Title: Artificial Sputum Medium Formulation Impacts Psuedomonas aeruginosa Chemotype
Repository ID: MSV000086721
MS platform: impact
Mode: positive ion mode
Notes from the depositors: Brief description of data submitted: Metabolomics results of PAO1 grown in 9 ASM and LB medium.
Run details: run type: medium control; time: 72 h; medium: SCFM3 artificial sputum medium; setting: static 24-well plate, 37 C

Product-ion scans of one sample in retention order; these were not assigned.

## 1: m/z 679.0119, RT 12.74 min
peak_mz|I
104.9925|12
186.9941|52
268.9971|100
270.0016|8
350.9990|5
433.0019|7

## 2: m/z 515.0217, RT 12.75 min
peak_mz|I
104.9954|62
186.9997|100
188.0031|5
269.0052|39

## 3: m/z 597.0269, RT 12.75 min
peak_mz|I
104.9955|28
186.9997|100
188.0037|6
269.0052|87
270.0079|6

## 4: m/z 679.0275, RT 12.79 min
peak_mz|I
104.9949|13
186.9980|49
269.0034|100
270.0070|5
351.0087|6
433.0125|9

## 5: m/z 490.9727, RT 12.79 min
peak_mz|I
80.9500|13
104.9948|82
161.0226|5
162.0526|15
162.9549|13
164.0333|15
164.9329|5
176.0693|4
184.8924|9
186.9980|100
244.9584|49
246.9553|14
269.0035|32
283.0789|6

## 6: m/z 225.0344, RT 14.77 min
peak_mz|I
72.9365|7
82.9996|10
84.0814|9
98.9548|7
98.9782|10
101.0167|17
102.0145|7
111.0050|13
118.9194|6
119.0221|10
119.0358|9
120.9796|5
121.9146|6
124.0235|14
140.9657|10
143.0178|9
145.0070|23
146.0209|7
149.9111|9
153.0454|6
167.9175|8
169.9657|6
179.0609|100
180.0659|8
191.0360|5
207.0546|23
208.0581|8
215.9318|5
